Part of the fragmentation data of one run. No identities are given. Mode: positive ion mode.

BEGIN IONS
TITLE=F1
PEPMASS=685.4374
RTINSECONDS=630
86.095 9
87.098 5
174.045 5
182.062 5
223.185 6
240.134 5
282.111 4
290.126 4
313.263 5
344.859 5
379.809 6
401.794 6
440.199 4
458.651 5
463.820 5
479.201 4
479.245 9
534.377 6
562.121 4
563.369 3
577.032 4
584.993 4
594.839 3
649.204 4
665.458 4
670.308 4
681.779 5
685.439 100
END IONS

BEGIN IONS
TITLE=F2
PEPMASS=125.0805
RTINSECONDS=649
84.958 8
104.951 8
115.964 11
125.084 100
END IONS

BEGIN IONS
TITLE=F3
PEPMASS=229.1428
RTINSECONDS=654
148.067 15
148.091 14
157.135 12
160.036 12
163.944 10
187.987 21
189.097 12
189.114 14
190.080 15
229.143 100
END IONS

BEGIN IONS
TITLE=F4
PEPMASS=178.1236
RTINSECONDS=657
119.051 27
131.001 5
137.914 5
178.125 100
END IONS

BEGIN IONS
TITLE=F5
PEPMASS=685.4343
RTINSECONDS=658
81.063 2
133.087 2
183.019 2
233.125 2
301.284 2
306.212 4
325.256 2
342.299 2
374.253 2
389.105 3
403.710 2
488.877 2
494.202 2
496.254 2
540.057 2
613.831 2
625.630 2
631.342 2
665.470 3
666.430 2
671.941 2
683.319 2
683.602 2
685.435 100
END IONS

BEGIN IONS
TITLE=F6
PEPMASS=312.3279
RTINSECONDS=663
81.070 9
88.077 8
147.087 5
149.014 5
149.135 6
175.034 10
184.890 8
270.284 11
271.282 4
308.908 13
312.332 100
END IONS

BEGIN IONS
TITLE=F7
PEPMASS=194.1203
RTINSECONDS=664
120.082 6
135.047 28
147.097 6
149.114 12
154.110 11
171.815 7
194.121 100
END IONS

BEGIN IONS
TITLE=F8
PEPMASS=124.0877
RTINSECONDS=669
84.056 1
96.044 1
124.088 100
END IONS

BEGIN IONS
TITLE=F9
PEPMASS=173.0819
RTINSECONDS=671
130.062 15
132.106 10
156.110 12
173.081 100
END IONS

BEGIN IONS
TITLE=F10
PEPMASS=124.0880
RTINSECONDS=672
83.060 3
105.013 3
116.963 2
124.088 100
END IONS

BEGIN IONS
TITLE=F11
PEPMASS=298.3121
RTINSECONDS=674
83.081 8
86.095 7
92.963 3
125.134 7
184.888 6
215.955 7
224.990 7
234.904 8
235.892 5
239.894 8
251.908 11
253.915 7
257.222 7
263.988 8
282.282 10
298.315 100
END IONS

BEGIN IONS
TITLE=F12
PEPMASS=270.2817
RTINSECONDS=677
95.082 4
124.089 4
134.021 4
135.013 5
136.972 5
159.104 5
186.947 5
251.103 4
270.282 100
END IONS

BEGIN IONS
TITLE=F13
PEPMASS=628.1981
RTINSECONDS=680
149.047 9
207.034 6
209.010 7
223.032 7
223.065 36
224.066 8
225.045 26
267.004 11
281.055 13
283.034 6
285.012 36
286.016 12
297.084 16
298.097 10
299.064 38
300.068 14
355.072 65
356.072 16
357.071 13
359.032 18
371.103 100
372.103 33
373.100 21
374.105 9
429.096 7
445.115 37
446.120 12
625.402 9
END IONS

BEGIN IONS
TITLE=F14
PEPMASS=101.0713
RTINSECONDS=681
89.003 5
101.072 100
END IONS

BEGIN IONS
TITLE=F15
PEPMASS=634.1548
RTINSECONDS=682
175.140 8
194.000 8
223.063 12
225.048 14
227.076 10
258.081 12
268.305 7
283.052 10
287.010 7
299.070 10
301.062 9
324.383 8
341.022 7
341.181 6
345.001 7
350.209 11
357.070 17
359.075 7
371.093 7
372.096 9
373.107 14
374.098 16
403.188 9
447.122 11
456.818 8
509.433 6
553.879 7
634.153 100
END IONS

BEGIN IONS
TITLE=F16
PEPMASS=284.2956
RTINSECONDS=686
113.132 30
145.824 27
154.089 48
155.146 41
155.174 31
162.973 28
189.860 38
195.191 28
211.883 39
217.902 38
220.866 33
222.865 33
228.860 28
228.906 42
233.898 56
235.896 34
238.877 23
241.865 36
243.888 47
244.123 44
251.923 45
256.891 36
261.895 100
279.913 20
END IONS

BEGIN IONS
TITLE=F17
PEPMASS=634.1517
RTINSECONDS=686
135.118 15
184.075 18
215.051 16
217.756 15
224.841 12
226.049 16
226.948 14
283.056 12
286.010 18
322.967 16
347.008 17
348.817 18
355.089 19
356.073 16
359.079 20
373.104 31
374.109 13
375.093 19
436.791 18
463.802 14
488.311 13
499.963 15
502.192 12
522.103 21
610.391 15
631.358 13
632.137 13
634.148 100
END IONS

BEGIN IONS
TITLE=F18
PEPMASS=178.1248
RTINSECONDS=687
91.052 7
96.077 11
119.052 18
120.052 8
121.064 7
134.041 8
136.088 7
161.059 6
167.026 9
178.125 100
END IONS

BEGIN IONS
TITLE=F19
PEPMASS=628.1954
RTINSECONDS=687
199.035 6
200.121 7
207.032 7
220.171 6
223.062 53
224.061 10
225.048 23
227.028 13
227.051 10
269.984 10
281.048 13
285.015 26
297.097 9
298.944 7
299.064 29
299.092 8
314.237 7
341.027 7
341.261 8
355.073 40
356.074 21
371.102 100
372.105 32
373.086 13
373.106 17
445.120 24
446.118 8
594.303 8
END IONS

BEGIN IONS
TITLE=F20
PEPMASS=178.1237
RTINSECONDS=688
91.054 14
119.050 34
137.095 7
139.097 6
172.948 11
178.126 100
END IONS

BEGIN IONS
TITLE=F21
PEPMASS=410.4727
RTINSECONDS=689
83.085 4
102.091 2
134.100 4
137.131 2
174.099 4
183.103 3
184.054 5
190.009 2
203.074 2
219.031 3
240.103 3
243.079 4
267.155 4
275.125 4
289.145 2
317.150 3
333.844 4
344.842 2
349.194 2
352.899 3
357.195 4
361.180 3
374.035 3
390.284 3
408.022 4
408.201 2
408.256 5
410.471 100
END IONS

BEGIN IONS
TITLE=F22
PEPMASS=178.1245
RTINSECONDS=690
119.050 15
160.096 5
178.125 100
END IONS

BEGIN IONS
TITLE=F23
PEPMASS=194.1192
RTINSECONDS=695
135.049 28
139.097 8
154.095 6
169.070 6
194.123 100
END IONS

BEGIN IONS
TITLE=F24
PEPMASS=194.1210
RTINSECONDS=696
126.972 7
135.046 36
137.051 7
148.077 4
152.081 11
152.114 7
152.937 6
170.975 7
175.022 10
194.118 100
END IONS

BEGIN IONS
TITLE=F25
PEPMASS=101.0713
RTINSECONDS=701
80.044 6
101.071 100
END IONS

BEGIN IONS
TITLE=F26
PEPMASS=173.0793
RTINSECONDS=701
127.073 10
130.059 24
131.065 9
149.965 5
166.953 8
173.077 100
END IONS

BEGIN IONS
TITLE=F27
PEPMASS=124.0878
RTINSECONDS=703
80.050 3
124.087 100
END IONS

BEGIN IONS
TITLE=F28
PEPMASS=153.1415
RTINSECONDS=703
125.081 7
153.140 100
END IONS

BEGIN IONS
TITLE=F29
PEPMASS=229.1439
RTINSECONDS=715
133.028 10
143.060 7
149.069 8
162.998 11
163.967 17
184.090 7
184.890 18
185.890 9
204.961 8
211.133 8
214.101 10
229.144 100
END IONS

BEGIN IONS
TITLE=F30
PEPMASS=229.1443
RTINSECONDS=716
102.092 8
110.081 7
119.977 10
128.092 10
141.984 15
145.935 5
148.094 10
159.095 13
163.965 7
186.978 9
189.110 17
190.915 22
205.005 10
211.130 7
214.999 11
215.158 5
229.144 100
END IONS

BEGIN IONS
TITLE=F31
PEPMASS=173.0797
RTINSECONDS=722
86.096 10
98.062 7
128.104 15
130.059 20
146.065 6
151.939 8
173.082 100
END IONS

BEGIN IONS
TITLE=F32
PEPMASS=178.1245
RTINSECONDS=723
119.052 40
135.932 10
136.094 5
151.087 8
153.899 5
178.125 100
END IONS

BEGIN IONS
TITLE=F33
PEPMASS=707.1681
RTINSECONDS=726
184.078 33
223.068 13
224.063 7
225.041 9
225.067 7
227.049 7
282.052 8
285.011 10
298.085 11
299.065 14
301.060 7
325.220 6
355.073 6
356.070 9
357.068 11
358.067 8
359.029 6
371.106 14
372.102 15
373.101 23
409.264 7
431.089 7
445.131 8
447.113 8
663.450 18
703.615 6
704.489 6
707.173 100
END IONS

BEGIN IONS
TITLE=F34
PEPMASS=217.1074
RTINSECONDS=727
80.947 12
90.984 19
130.048 9
135.930 12
151.949 11
174.955 5
176.955 9
194.978 13
211.843 21
217.108 100
END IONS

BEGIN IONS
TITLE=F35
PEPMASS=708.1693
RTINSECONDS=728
87.050 8
134.023 7
175.034 6
184.075 35
187.137 9
247.277 6
265.023 7
281.063 7
283.050 6
299.074 8
301.059 14
313.291 10
325.219 9
355.071 10
360.910 6
371.106 10
372.104 8
400.765 6
438.264 7
446.112 7
496.341 8
512.821 6
607.407 10
608.403 12
704.836 12
706.147 37
706.484 55
708.171 100
END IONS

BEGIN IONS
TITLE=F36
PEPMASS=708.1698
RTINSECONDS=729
86.102 13
116.001 11
155.880 12
184.042 18
184.073 46
223.061 10
247.821 10
265.888 10
298.095 13
313.273 14
351.224 14
355.062 10
360.041 12
372.111 16
373.096 21
430.093 12
439.210 17
445.126 14
447.124 19
447.330 10
448.117 13
467.819 15
551.326 12
664.448 11
706.144 44
706.481 67
706.576 14
708.169 100
END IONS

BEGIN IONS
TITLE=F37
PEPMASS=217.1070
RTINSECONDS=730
80.936 6
90.981 6
150.115 8
170.933 6
174.106 5
176.967 10
177.069 8
217.107 100
END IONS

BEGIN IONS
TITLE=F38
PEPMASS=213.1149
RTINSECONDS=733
130.060 15
130.086 6
158.087 8
213.117 100
END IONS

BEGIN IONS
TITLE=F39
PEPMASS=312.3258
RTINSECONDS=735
111.115 47
124.091 60
165.053 53
176.060 81
216.111 53
230.873 40
235.240 55
242.854 100
247.243 47
310.305 38
END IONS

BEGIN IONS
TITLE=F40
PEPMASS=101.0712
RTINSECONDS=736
98.007 11
101.071 100
END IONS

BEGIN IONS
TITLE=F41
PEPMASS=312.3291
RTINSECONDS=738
82.946 4
123.116 8
125.135 5
149.131 12
175.038 7
177.133 3
184.874 5
186.891 6
230.137 4
237.113 4
244.853 8
266.262 5
310.189 3
312.330 100
END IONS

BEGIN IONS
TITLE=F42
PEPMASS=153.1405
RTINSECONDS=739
135.093 7
136.086 6
153.140 100
END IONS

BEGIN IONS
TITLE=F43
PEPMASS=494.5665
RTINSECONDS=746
114.065 2
132.988 3
134.017 3
147.119 2
168.985 3
184.888 3
187.041 2
229.051 2
267.056 2
268.824 2
298.136 2
309.103 2
354.818 2
359.163 2
365.181 2
369.130 2
414.093 2
426.112 3
435.496 3
442.691 3
450.989 2
453.162 2
453.338 4
464.033 4
492.275 3
492.317 3
492.552 2
494.567 100
END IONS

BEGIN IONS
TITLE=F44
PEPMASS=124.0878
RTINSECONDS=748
80.048 1
124.088 100
END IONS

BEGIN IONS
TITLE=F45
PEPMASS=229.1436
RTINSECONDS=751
90.976 8
102.092 8
118.969 7
119.975 10
143.002 7
145.958 8
163.966 11
184.894 11
186.106 7
189.118 4
204.129 7
204.994 6
211.131 8
229.143 100
END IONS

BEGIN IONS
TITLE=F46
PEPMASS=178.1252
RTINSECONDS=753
91.053 7
119.048 11
135.005 6
138.098 4
140.060 8
150.110 4
153.938 4
154.936 5
178.126 100
END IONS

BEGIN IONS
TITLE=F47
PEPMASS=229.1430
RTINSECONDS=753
129.975 6
133.986 4
145.954 4
151.012 6
158.967 5
162.052 6
162.904 6
165.963 6
182.120 7
184.868 5
184.892 15
186.985 12
216.111 5
229.144 100
END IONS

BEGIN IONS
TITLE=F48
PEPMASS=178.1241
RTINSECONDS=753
119.051 17
121.099 3
122.095 6
163.140 10
178.126 100
END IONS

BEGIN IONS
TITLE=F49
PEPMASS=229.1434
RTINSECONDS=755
118.966 7
125.133 10
142.988 8
148.088 28
155.057 7
161.003 7
161.035 10
163.971 8
172.090 6
181.974 11
183.982 9
184.888 9
186.981 23
202.895 9
204.964 12
213.123 8
229.142 100
END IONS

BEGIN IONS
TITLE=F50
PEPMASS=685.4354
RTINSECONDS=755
99.085 7
164.004 7
183.046 5
184.891 5
186.121 6
187.978 5
189.169 4
247.106 5
264.272 5
275.200 7
282.837 4
299.203 5
320.244 4
383.169 4
416.286 6
479.733 4
516.182 5
583.903 5
593.027 6
625.920 5
655.243 5
665.941 7
666.596 7
682.669 7
683.458 4
683.588 10
683.684 7
685.437 100
END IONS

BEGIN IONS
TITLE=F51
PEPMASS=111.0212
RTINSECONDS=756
78.999 35
88.006 24
97.011 100
98.003 13
99.006 11
100.014 43
100.948 12
101.014 15
105.999 20
106.016 30
109.018 27
END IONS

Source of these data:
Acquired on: maXis
Study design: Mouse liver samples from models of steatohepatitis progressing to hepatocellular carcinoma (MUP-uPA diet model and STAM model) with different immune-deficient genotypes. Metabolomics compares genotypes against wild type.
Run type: blank
Project: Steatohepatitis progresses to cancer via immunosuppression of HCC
